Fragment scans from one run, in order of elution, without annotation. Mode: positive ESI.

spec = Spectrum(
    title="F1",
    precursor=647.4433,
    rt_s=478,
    data=[(645.476, 49), (645.420, 27), (644.464, 26), (632.505, 19), (629.480, 37), (367.243, 28), (367.208, 28), (349.254, 20), (307.148, 30), (293.205, 20), (292.192, 18), (291.192, 39), (279.117, 29), (245.232, 19), (233.226, 20), (233.179, 23), (175.136, 40), (173.121, 25), (171.116, 21), (157.123, 27), (117.093, 100), (101.100, 25)]
)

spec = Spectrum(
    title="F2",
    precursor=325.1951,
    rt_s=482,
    data=[(325.193, 100), (289.242, 4), (283.263, 10), (269.116, 4), (267.142, 6), (266.259, 4), (265.258, 6), (264.233, 4), (248.232, 5), (247.247, 5), (198.187, 9), (195.170, 7), (183.147, 5), (177.135, 7), (166.122, 5), (163.150, 7), (159.120, 6), (149.131, 6), (138.136, 6), (135.110, 5), (121.095, 5), (109.109, 5)]
)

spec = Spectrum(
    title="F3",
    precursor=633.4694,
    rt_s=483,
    data=[(633.464, 100), (631.442, 89), (631.351, 25), (630.436, 53), (615.471, 23), (356.244, 39), (352.194, 26), (350.196, 19), (337.270, 45), (337.235, 39), (335.218, 31), (333.208, 25), (325.206, 23), (321.267, 21), (320.224, 22), (319.237, 32), (292.219, 21), (268.157, 23), (252.125, 34), (248.044, 20), (221.113, 34), (207.079, 20)]
)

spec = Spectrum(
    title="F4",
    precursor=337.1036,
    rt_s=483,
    data=[(337.099, 100), (335.275, 4), (320.226, 4), (301.218, 5), (278.221, 4), (265.141, 4), (253.071, 6), (245.216, 4), (186.235, 3), (185.147, 4), (179.150, 7), (177.068, 5), (175.146, 6), (173.137, 4), (133.109, 3), (128.064, 6)]
)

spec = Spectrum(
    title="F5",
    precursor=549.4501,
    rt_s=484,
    data=[(549.456, 28), (547.407, 26), (547.371, 44), (546.390, 29), (533.357, 21), (296.238, 22), (295.226, 91), (282.136, 26), (279.234, 47), (278.216, 39), (277.214, 100), (269.211, 51), (269.141, 30), (265.234, 22), (250.180, 22), (237.225, 23), (235.131, 25), (219.212, 23), (190.118, 24), (189.113, 24), (183.140, 20), (177.128, 33)]
)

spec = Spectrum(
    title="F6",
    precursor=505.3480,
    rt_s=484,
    data=[(505.347, 100), (503.414, 23), (503.369, 46), (485.356, 25), (484.379, 25), (449.182, 23), (427.366, 22), (363.219, 19), (362.256, 26), (361.277, 86), (361.231, 23), (337.277, 22), (261.228, 20), (256.189, 19), (250.223, 22), (249.138, 22), (225.105, 20), (186.126, 20), (167.068, 19), (123.088, 23), (119.062, 24), (105.068, 23)]
)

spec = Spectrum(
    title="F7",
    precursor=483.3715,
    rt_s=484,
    data=[(481.365, 21), (467.354, 34), (463.339, 18), (432.281, 19), (355.187, 20), (313.280, 51), (313.241, 30), (307.149, 18), (296.258, 24), (295.256, 51), (285.216, 22), (255.212, 18), (245.227, 17), (236.140, 20), (229.142, 100), (221.162, 16), (189.106, 18), (182.082, 18), (154.119, 16), (125.129, 29), (121.099, 18), (99.054, 20)]
)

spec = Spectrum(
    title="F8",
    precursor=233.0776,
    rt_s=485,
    data=[(233.080, 100), (215.157, 11)]
)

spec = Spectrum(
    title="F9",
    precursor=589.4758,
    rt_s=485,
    data=[(589.481, 100), (587.436, 21), (586.433, 6), (572.468, 8), (571.479, 6), (515.436, 6), (497.421, 5), (491.405, 5), (402.367, 11), (309.216, 5), (308.219, 20), (293.209, 8), (292.213, 5), (291.196, 8), (290.209, 14), (279.231, 9), (272.205, 5), (272.187, 6), (241.197, 6), (207.141, 5), (191.171, 5), (181.140, 6)]
)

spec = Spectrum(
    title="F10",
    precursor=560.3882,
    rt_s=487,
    data=[(560.380, 18), (541.381, 14), (540.450, 14), (411.295, 13), (399.239, 12), (325.198, 13), (306.207, 100), (305.126, 19), (301.168, 12), (297.215, 13), (294.242, 12), (291.203, 19), (289.187, 18), (281.195, 13), (280.233, 16), (279.236, 19), (223.203, 12), (222.145, 14), (209.153, 13), (181.161, 13), (179.086, 14), (125.096, 13)]
)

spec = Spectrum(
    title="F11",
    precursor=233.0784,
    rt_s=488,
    data=[(233.076, 100), (197.107, 6), (107.050, 8), (93.070, 11)]
)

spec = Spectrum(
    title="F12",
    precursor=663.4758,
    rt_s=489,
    data=[(663.468, 100), (661.542, 51), (661.457, 100), (660.370, 50), (644.495, 50), (573.324, 43), (408.352, 51), (380.331, 42), (366.309, 40), (364.249, 42), (362.221, 57), (314.278, 39), (279.233, 81), (264.261, 43), (233.179, 40), (195.099, 49), (182.104, 37), (176.140, 41), (169.099, 37), (121.099, 75), (120.049, 37), (117.099, 51)]
)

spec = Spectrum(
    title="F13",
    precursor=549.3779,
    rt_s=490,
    data=[(547.399, 86), (547.341, 44), (533.382, 59), (450.264, 45), (434.319, 45), (374.303, 49), (295.224, 54), (294.228, 48), (279.257, 54), (277.222, 100), (260.221, 54), (251.193, 86), (237.204, 75), (221.121, 41), (207.098, 71), (195.084, 43), (184.105, 40), (171.102, 40), (163.085, 40), (144.068, 45), (105.032, 51), (79.056, 42)]
)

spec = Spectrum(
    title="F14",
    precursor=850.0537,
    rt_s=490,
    data=[(850.046, 42), (847.621, 17), (847.581, 18), (847.496, 16), (846.571, 15), (846.531, 15), (808.995, 25), (808.006, 100), (675.995, 17), (675.955, 14), (563.956, 13), (401.333, 13), (376.247, 13), (326.235, 13), (314.170, 13), (292.224, 17), (254.199, 14), (239.093, 14), (208.098, 23), (173.107, 18), (159.100, 13), (95.079, 13)]
)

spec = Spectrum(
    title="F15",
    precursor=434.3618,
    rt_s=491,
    data=[(434.358, 100), (432.375, 7), (417.274, 8), (379.296, 9), (334.299, 12), (333.288, 19), (332.294, 82), (289.211, 7), (283.177, 8), (279.229, 7), (209.222, 8), (207.128, 10), (183.081, 7), (178.165, 10), (176.111, 6), (157.094, 8), (153.052, 7), (152.105, 30), (125.066, 10), (113.079, 8), (109.099, 8), (107.080, 7)]
)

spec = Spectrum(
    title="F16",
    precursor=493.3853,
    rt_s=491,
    data=[(493.388, 100), (491.364, 68), (431.357, 28), (328.226, 24), (319.295, 25), (277.213, 30), (265.253, 26), (245.239, 20), (238.167, 22), (238.118, 22), (227.166, 21), (213.142, 34), (212.165, 37), (204.104, 27), (199.127, 25), (181.126, 27), (176.118, 23), (163.145, 22), (159.114, 24), (156.094, 27), (137.100, 25), (136.057, 20)]
)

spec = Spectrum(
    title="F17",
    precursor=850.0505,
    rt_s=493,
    data=[(850.052, 31), (848.542, 15), (847.664, 11), (847.606, 24), (810.002, 13), (809.028, 25), (808.981, 13), (808.003, 100), (675.991, 20), (655.978, 13), (632.482, 10), (567.369, 14), (548.353, 15), (523.949, 10), (444.361, 10), (344.949, 11), (283.276, 10), (254.981, 13), (248.867, 12), (217.129, 10), (184.081, 12), (183.106, 10)]
)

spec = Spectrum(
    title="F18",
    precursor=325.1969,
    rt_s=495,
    data=[(325.198, 100), (323.298, 7), (323.227, 8), (308.135, 5), (307.267, 9), (305.244, 7), (303.276, 7), (285.285, 6), (283.274, 4), (273.184, 6), (265.806, 4), (257.247, 4), (256.260, 12), (249.275, 6), (194.199, 5), (177.165, 6), (140.120, 5), (133.102, 6), (131.073, 6), (125.139, 5), (99.043, 4), (97.101, 4)]
)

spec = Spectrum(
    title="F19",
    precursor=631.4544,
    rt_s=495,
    data=[(631.455, 100), (629.498, 41), (629.456, 35), (629.323, 27), (614.454, 41), (613.503, 26), (613.461, 28), (378.252, 33), (349.199, 27), (337.245, 35), (335.206, 29), (332.231, 26), (320.228, 33), (317.172, 33), (294.189, 26), (253.216, 28), (249.114, 27), (236.117, 28), (235.134, 29), (207.101, 40), (183.133, 28), (113.093, 26)]
)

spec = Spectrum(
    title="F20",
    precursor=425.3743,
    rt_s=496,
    data=[(408.371, 73), (407.361, 53), (271.236, 61), (256.228, 49), (228.177, 54), (227.190, 47), (221.186, 63), (217.197, 72), (208.215, 50), (207.173, 70), (206.201, 49), (205.192, 90), (189.165, 50), (180.992, 53), (175.143, 78), (159.117, 48), (123.122, 70), (114.045, 53), (111.117, 100), (109.094, 70), (95.088, 93), (93.074, 64)]
)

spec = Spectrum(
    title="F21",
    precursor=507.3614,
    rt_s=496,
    data=[(507.365, 100), (505.388, 23), (505.333, 18), (504.296, 17), (492.374, 12), (491.361, 16), (491.333, 15), (408.302, 15), (319.224, 18), (263.155, 13), (254.211, 12), (228.172, 18), (221.103, 14), (209.090, 16), (172.132, 12), (170.109, 12), (149.126, 12), (137.059, 16), (135.115, 21), (119.054, 13), (105.070, 15), (95.086, 14)]
)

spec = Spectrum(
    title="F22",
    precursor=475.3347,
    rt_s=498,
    data=[(475.339, 28), (438.296, 19), (437.354, 28), (372.283, 23), (359.264, 27), (331.258, 23), (304.211, 22), (303.213, 100), (293.205, 18), (265.207, 21), (256.095, 23), (235.067, 23), (232.167, 22), (225.926, 23), (224.129, 20), (223.129, 28), (221.117, 21), (196.071, 24), (191.162, 20), (175.119, 26), (154.127, 32), (97.103, 29)]
)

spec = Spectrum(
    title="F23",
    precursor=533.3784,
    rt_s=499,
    data=[(533.377, 100), (531.374, 13), (440.372, 11), (339.289, 11), (339.269, 11), (337.247, 14), (331.245, 17), (323.297, 11), (312.100, 11), (305.206, 11), (282.277, 15), (258.199, 12), (253.183, 21), (248.145, 11), (215.104, 15), (211.082, 11), (209.160, 12), (195.100, 12), (155.065, 12), (151.103, 11), (102.052, 13), (88.118, 13)]
)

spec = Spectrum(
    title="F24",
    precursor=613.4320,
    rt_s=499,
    data=[(613.438, 100), (611.466, 25), (611.362, 10), (597.464, 8), (592.414, 8), (550.477, 8), (358.213, 9), (321.217, 11), (320.226, 13), (319.228, 12), (317.201, 12), (311.235, 9), (297.248, 12), (296.227, 9), (287.064, 9), (254.187, 10), (202.122, 11), (191.051, 11), (173.135, 19), (123.123, 9), (121.102, 20), (115.080, 10)]
)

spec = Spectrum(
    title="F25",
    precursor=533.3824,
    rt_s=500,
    data=[(533.375, 100), (531.372, 15), (530.424, 8), (373.339, 8), (323.283, 7), (321.270, 8), (320.263, 7), (282.268, 8), (282.207, 8), (271.134, 9), (265.251, 7), (264.268, 10), (261.224, 9), (256.195, 12), (252.222, 10), (238.184, 7), (193.148, 7), (172.086, 8), (137.095, 8), (135.115, 7), (109.100, 8), (91.051, 8)]
)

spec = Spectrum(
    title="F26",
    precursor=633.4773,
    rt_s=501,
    data=[(631.507, 67), (631.453, 100), (630.511, 44), (615.478, 43), (613.465, 73), (377.276, 46), (365.186, 49), (351.257, 56), (351.133, 45), (337.287, 48), (337.257, 79), (336.237, 46), (335.228, 57), (290.217, 63), (279.198, 48), (266.141, 53), (251.127, 78), (249.147, 42), (225.195, 48), (221.113, 45), (207.101, 55), (135.107, 45)]
)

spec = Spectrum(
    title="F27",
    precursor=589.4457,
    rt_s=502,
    data=[(589.449, 38), (587.504, 6), (587.427, 20), (587.381, 7), (587.333, 5), (572.440, 4), (308.205, 9), (307.213, 25), (306.207, 100), (297.237, 7), (296.253, 8), (295.228, 21), (294.206, 4), (293.213, 6), (288.197, 10), (279.233, 6), (277.215, 8), (245.225, 5), (221.107, 5), (195.132, 5), (189.091, 6), (95.089, 8)]
)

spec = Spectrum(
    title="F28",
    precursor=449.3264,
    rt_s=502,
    data=[(449.324, 100), (447.300, 9), (378.163, 6), (332.328, 6), (332.289, 17), (332.261, 6), (317.243, 7), (303.202, 7), (301.261, 7), (292.307, 5), (283.244, 6), (281.178, 6), (235.118, 8), (211.077, 8), (209.146, 7), (200.146, 6), (193.082, 7), (173.135, 9), (168.140, 6), (166.092, 5), (157.048, 9), (106.026, 5)]
)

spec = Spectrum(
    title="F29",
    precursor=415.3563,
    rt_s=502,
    data=[(413.387, 65), (413.333, 100), (398.310, 54), (397.366, 41), (319.266, 44), (312.262, 49), (302.287, 54), (298.091, 61), (275.244, 18), (271.204, 34), (247.189, 46), (239.177, 39), (205.194, 71), (202.123, 66), (179.110, 46), (167.050, 44), (163.109, 41), (145.836, 79), (135.105, 40), (109.064, 48), (98.108, 70), (93.075, 24)]
)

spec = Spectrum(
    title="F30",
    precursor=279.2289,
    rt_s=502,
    data=[(279.232, 100), (277.217, 22), (262.207, 11), (251.213, 9), (243.218, 6), (233.139, 11), (231.289, 5), (121.093, 13), (95.081, 16)]
)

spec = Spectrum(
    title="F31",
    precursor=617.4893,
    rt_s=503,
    data=[(615.458, 100), (615.348, 19), (614.470, 22), (600.500, 15), (600.444, 15), (599.464, 21), (363.283, 16), (362.232, 14), (339.255, 16), (337.274, 18), (336.217, 21), (335.258, 16), (335.211, 35), (325.273, 16), (321.238, 28), (321.208, 16), (320.227, 20), (319.221, 54), (317.213, 26), (303.265, 19), (185.127, 27), (139.118, 16)]
)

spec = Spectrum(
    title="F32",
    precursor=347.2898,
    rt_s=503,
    data=[(331.303, 67), (311.174, 100), (241.188, 30), (163.079, 75)]
)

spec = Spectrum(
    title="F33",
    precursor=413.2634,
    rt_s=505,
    data=[(411.287, 31), (395.272, 35), (393.355, 49), (365.398, 55), (298.259, 51), (297.232, 62), (278.203, 15), (271.150, 70), (257.238, 87), (247.245, 50), (168.136, 68), (155.108, 76), (148.061, 99), (138.100, 100), (97.063, 61)]
)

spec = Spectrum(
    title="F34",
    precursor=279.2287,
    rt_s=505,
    data=[(279.229, 100), (277.206, 6), (261.214, 40), (180.159, 30), (166.172, 26), (155.109, 43), (153.134, 19), (147.126, 23), (137.078, 20), (135.123, 33), (119.086, 30), (113.096, 25), (111.113, 22), (105.075, 18), (94.068, 18)]
)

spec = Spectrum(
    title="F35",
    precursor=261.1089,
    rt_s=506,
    data=[(261.106, 100), (259.182, 2), (177.132, 5)]
)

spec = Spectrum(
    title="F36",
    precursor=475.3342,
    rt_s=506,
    data=[(475.340, 73), (473.305, 82), (473.246, 20), (473.199, 18), (460.291, 18), (455.325, 17), (417.249, 66), (364.096, 19), (362.195, 68), (361.184, 100), (361.145, 37), (333.247, 18), (305.131, 60), (249.062, 81), (211.083, 38), (211.065, 20), (190.107, 19), (181.153, 20), (173.108, 33), (123.117, 16), (120.075, 21), (98.989, 17)]
)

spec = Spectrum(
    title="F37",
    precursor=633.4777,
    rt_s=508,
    data=[(633.472, 100), (631.521, 17), (631.472, 44), (631.414, 36), (630.515, 18), (615.512, 18), (615.486, 19), (595.388, 14), (351.252, 27), (351.209, 25), (340.300, 17), (339.291, 21), (339.272, 15), (337.269, 18), (337.232, 33), (321.234, 15), (319.214, 17), (277.216, 25), (273.246, 14), (263.132, 24), (237.109, 47), (95.089, 14)]
)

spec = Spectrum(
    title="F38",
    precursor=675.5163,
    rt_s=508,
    data=[(675.515, 100), (673.510, 67), (673.403, 13), (672.515, 16), (621.478, 11), (586.460, 9), (505.342, 16), (503.314, 11), (385.273, 9), (366.304, 15), (335.195, 11), (292.220, 10), (277.184, 10), (268.189, 9), (259.207, 11), (258.250, 12), (251.237, 9), (234.184, 10), (206.144, 12), (175.133, 20), (143.107, 9), (117.094, 14)]
)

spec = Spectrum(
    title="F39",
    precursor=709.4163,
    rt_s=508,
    data=[(709.412, 100), (707.596, 11), (707.509, 15), (707.398, 76), (706.540, 11), (666.077, 11), (389.949, 11), (323.289, 11), (319.221, 11), (316.236, 11), (310.241, 10), (307.220, 12), (276.217, 11), (233.181, 19), (208.104, 17), (207.139, 12), (195.138, 10), (183.111, 11), (148.061, 11), (111.034, 11), (109.080, 10), (99.081, 13)]
)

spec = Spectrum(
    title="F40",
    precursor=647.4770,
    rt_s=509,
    data=[(647.482, 76), (645.485, 100), (645.398, 12), (644.451, 13), (629.470, 10), (517.386, 15), (505.351, 10), (485.440, 11), (444.383, 11), (392.204, 10), (363.205, 11), (346.231, 10), (337.103, 20), (335.207, 11), (296.196, 10), (291.221, 12), (251.234, 10), (251.183, 11), (250.177, 12), (224.206, 10), (119.046, 11), (111.069, 13)]
)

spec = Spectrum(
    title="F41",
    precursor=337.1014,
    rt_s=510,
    data=[(337.100, 100), (335.345, 1), (335.227, 2), (335.190, 2), (335.107, 3), (321.292, 6), (320.266, 2), (318.190, 2), (303.294, 2), (291.212, 3), (254.258, 2), (244.146, 2), (227.051, 1), (219.211, 2), (219.194, 2), (205.195, 3), (183.176, 3), (177.147, 2), (149.127, 1), (142.102, 1), (142.075, 2), (111.081, 2)]
)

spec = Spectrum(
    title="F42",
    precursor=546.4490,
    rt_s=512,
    data=[(546.454, 100), (544.421, 12), (529.399, 11), (432.325, 12), (431.380, 12), (429.284, 11), (402.378, 12), (385.301, 10), (337.093, 14), (318.240, 11), (292.195, 16), (291.200, 15), (282.158, 12), (270.160, 10), (266.175, 11), (265.232, 18), (265.128, 11), (231.215, 11), (153.087, 12), (151.106, 10), (140.139, 10), (95.089, 12)]
)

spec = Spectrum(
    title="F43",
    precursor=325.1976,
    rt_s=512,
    data=[(325.202, 100), (323.305, 10), (323.286, 8), (305.247, 14), (292.258, 9), (269.108, 4), (195.105, 3), (167.841, 8), (163.090, 10), (135.022, 2), (110.104, 6)]
)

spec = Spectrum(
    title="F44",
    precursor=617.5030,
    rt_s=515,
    data=[(615.465, 89), (615.438, 100), (615.356, 15), (614.471, 15), (560.095, 12), (505.384, 13), (502.366, 11), (337.223, 16), (335.224, 47), (320.218, 13), (319.214, 32), (318.254, 13), (317.198, 13), (313.232, 12), (311.275, 14), (279.231, 17), (259.205, 11), (235.132, 17), (221.110, 13), (191.108, 12), (189.164, 15), (99.085, 11)]
)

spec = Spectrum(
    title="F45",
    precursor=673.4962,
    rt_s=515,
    data=[(673.502, 100), (671.461, 34), (671.360, 7), (543.406, 7), (517.334, 8), (505.336, 11), (490.296, 8), (420.305, 9), (399.215, 9), (393.222, 10), (391.250, 7), (375.238, 8), (353.128, 7), (351.214, 10), (282.205, 7), (280.260, 8), (233.168, 12), (223.047, 8), (207.109, 7), (201.100, 8), (173.123, 7), (146.100, 8)]
)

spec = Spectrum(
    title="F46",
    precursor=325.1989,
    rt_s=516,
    data=[(325.198, 100), (323.285, 9), (323.246, 11), (296.200, 6), (292.174, 5), (279.232, 6), (267.257, 5), (256.261, 5), (249.134, 6), (245.198, 7), (231.131, 4)]
)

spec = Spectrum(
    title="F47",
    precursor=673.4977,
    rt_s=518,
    data=[(673.500, 100), (671.487, 40), (671.370, 6), (585.468, 6), (447.291, 10), (393.291, 10), (361.202, 7), (346.267, 11), (343.204, 7), (321.157, 6), (319.221, 16), (314.208, 6), (293.197, 6), (279.149, 6), (239.237, 7), (239.169, 7), (233.181, 12), (204.153, 8), (185.141, 6), (184.066, 12), (180.120, 6), (173.117, 7)]
)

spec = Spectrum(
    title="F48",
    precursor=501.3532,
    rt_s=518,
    data=[(501.347, 100), (485.368, 10), (475.390, 8), (463.408, 9), (462.404, 13), (388.334, 9), (376.293, 8), (357.268, 12), (303.229, 8), (282.230, 9), (263.241, 8), (261.037, 11), (260.183, 8), (222.104, 8), (201.159, 13), (187.077, 8), (179.181, 11), (173.119, 10), (163.145, 10), (162.127, 8), (157.096, 16), (141.109, 15)]
)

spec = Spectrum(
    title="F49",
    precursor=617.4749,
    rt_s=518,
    data=[(617.477, 95), (615.461, 100), (615.339, 9), (614.487, 5), (601.458, 5), (502.323, 5), (350.085, 6), (335.215, 14), (333.210, 17), (333.183, 7), (322.244, 7), (320.225, 6), (319.241, 11), (319.214, 7), (310.210, 5), (293.230, 6), (279.233, 6), (245.121, 6), (204.070, 5), (163.110, 8), (136.124, 5), (95.084, 6)]
)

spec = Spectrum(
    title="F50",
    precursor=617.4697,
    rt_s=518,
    data=[(617.477, 92), (615.458, 100), (615.307, 5), (614.462, 6), (380.290, 4), (363.272, 4), (336.219, 4), (323.262, 5), (321.235, 6), (319.228, 15), (317.211, 3), (306.209, 3), (304.181, 5), (297.247, 8), (297.216, 5), (279.237, 4), (262.248, 5), (221.121, 4), (217.119, 4), (179.108, 4), (159.118, 3), (111.077, 3)]
)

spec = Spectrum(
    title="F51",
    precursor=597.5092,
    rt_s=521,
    data=[(595.460, 38), (594.504, 31), (594.469, 29), (343.245, 40), (327.347, 35), (323.286, 30), (319.204, 30), (311.279, 36), (309.321, 36), (302.210, 35), (297.239, 100), (280.241, 41), (279.236, 67), (211.089, 34), (210.097, 32), (203.125, 31), (197.109, 42), (189.115, 44), (183.132, 77), (135.068, 29), (125.099, 34), (105.074, 47)]
)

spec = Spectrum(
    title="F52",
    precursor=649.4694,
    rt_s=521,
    data=[(649.476, 100), (647.524, 34), (647.477, 69), (646.482, 15), (633.508, 12), (632.500, 11), (631.467, 13), (617.529, 15), (531.338, 15), (505.347, 48), (353.267, 15), (339.283, 9), (338.126, 11), (337.114, 21), (309.196, 14), (293.216, 14), (266.129, 12), (249.106, 38), (236.211, 10), (213.139, 9), (193.122, 10), (161.093, 10)]
)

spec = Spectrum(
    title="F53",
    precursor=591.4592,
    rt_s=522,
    data=[(591.455, 100), (589.503, 6), (589.448, 11), (589.402, 6), (588.463, 7), (575.466, 7), (335.227, 7), (333.180, 5), (311.264, 4), (309.235, 5), (308.205, 5), (308.140, 4), (298.153, 5), (297.283, 4), (297.243, 9), (295.224, 5), (293.212, 14), (291.203, 6), (221.123, 4), (183.139, 4), (179.211, 4), (177.137, 5)]
)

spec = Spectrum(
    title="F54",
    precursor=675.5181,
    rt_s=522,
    data=[(673.501, 100), (673.277, 14), (672.483, 41), (667.418, 11), (535.311, 11), (475.316, 23), (425.331, 11), (392.280, 20), (392.239, 14), (389.262, 12), (321.294, 12), (319.224, 17), (313.264, 13), (295.230, 11), (291.157, 15), (247.126, 13), (235.233, 12), (234.151, 11), (233.183, 13), (204.187, 12), (199.107, 11), (181.101, 11)]
)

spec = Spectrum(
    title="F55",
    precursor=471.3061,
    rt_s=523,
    data=[(471.309, 100), (469.443, 5), (469.389, 6), (454.313, 6), (444.361, 5), (399.349, 7), (358.369, 10), (346.284, 6), (332.137, 8), (331.265, 5), (311.230, 6), (297.281, 12), (297.249, 5), (275.255, 5), (270.043, 7), (214.145, 7), (213.147, 12), (187.081, 7), (171.140, 5), (150.066, 6), (125.100, 8), (111.121, 5)]
)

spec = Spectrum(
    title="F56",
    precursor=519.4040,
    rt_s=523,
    data=[(519.405, 100), (517.421, 11), (517.393, 16), (506.399, 11), (506.261, 12), (502.424, 16), (484.427, 10), (433.379, 10), (367.243, 15), (285.240, 14), (265.174, 15), (255.252, 11), (241.197, 11), (238.237, 10), (237.170, 12), (224.197, 10), (223.104, 13), (215.184, 13), (161.129, 13), (151.107, 11), (109.086, 11), (91.039, 14)]
)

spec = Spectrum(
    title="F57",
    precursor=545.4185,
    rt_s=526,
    data=[(545.416, 100), (543.433, 2), (519.397, 4), (471.366, 2), (342.217, 3), (307.263, 3), (292.201, 6), (291.185, 27), (264.127, 3), (263.171, 3), (262.209, 3), (250.189, 3), (235.222, 4), (211.133, 3), (207.120, 3), (193.122, 3), (193.083, 3), (163.058, 2), (162.126, 3), (152.066, 3), (148.084, 2), (134.091, 3)]
)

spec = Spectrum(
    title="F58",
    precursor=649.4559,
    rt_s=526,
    data=[(647.481, 100), (646.493, 29), (631.482, 45), (593.434, 31), (460.361, 33), (459.724, 31), (459.352, 29), (434.334, 34), (433.329, 92), (405.261, 29), (392.272, 30), (368.271, 30), (354.257, 29), (353.272, 30), (351.256, 34), (337.088, 55), (299.111, 34), (280.268, 30), (279.182, 29), (195.099, 59), (177.081, 64), (91.059, 29)]
)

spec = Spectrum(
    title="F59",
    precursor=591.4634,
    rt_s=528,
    data=[(589.449, 100), (588.445, 33), (575.468, 20), (337.278, 40), (337.246, 28), (321.282, 20), (315.229, 21), (311.218, 23), (311.183, 19), (310.310, 48), (309.238, 25), (306.203, 58), (305.207, 21), (293.242, 39), (293.176, 22), (291.225, 28), (291.197, 23), (280.276, 19), (279.284, 18), (279.229, 19), (173.132, 24), (125.097, 33)]
)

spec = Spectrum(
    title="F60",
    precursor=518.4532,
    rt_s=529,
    data=[(518.457, 100), (510.985, 16), (503.316, 11), (502.424, 20), (421.399, 19), (420.400, 17), (420.304, 10), (418.316, 12), (402.386, 34), (362.297, 15), (359.299, 15), (346.254, 12), (332.245, 14), (299.067, 12), (279.214, 10), (265.213, 14), (264.194, 11), (237.194, 10), (236.212, 11), (233.178, 10), (211.119, 11), (128.143, 12)]
)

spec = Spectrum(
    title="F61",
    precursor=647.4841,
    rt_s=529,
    data=[(647.489, 100), (645.459, 46), (631.491, 20), (629.492, 27), (547.359, 13), (505.293, 14), (464.349, 14), (389.326, 12), (370.248, 13), (366.220, 12), (365.232, 14), (337.111, 26), (337.078, 26), (335.284, 14), (335.250, 23), (335.225, 25), (315.302, 14), (265.250, 23), (251.120, 14), (243.203, 14), (221.092, 16), (133.102, 12)]
)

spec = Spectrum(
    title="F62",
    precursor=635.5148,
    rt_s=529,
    data=[(633.479, 72), (632.513, 55), (632.453, 31), (617.511, 100), (617.477, 40), (617.413, 34), (614.497, 29), (353.264, 55), (351.262, 46), (339.297, 27), (339.274, 30), (319.228, 34), (304.195, 29), (297.243, 30), (265.230, 29), (254.219, 37), (235.243, 37), (229.141, 36), (205.128, 31), (130.034, 33), (97.008, 32), (84.050, 32)]
)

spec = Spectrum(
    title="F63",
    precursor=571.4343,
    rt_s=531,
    data=[(568.447, 39), (537.449, 31), (384.348, 44), (383.333, 100), (315.197, 30), (309.200, 30), (295.201, 52), (292.159, 44), (291.204, 66), (291.118, 48), (290.211, 29), (289.223, 30), (280.233, 40), (275.206, 48), (273.185, 74), (255.179, 34), (234.147, 31), (214.975, 34), (184.130, 30), (157.183, 38), (133.102, 33), (97.105, 43)]
)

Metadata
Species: Homo sapiens
Acquired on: maXis
Study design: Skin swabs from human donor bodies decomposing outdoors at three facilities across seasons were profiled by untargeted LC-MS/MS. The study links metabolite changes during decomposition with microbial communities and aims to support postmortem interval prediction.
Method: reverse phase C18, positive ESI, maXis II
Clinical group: deceased
Extract: 80% methanol
Material: skin swab
Treatment: decomposition of donor body outdoors
Data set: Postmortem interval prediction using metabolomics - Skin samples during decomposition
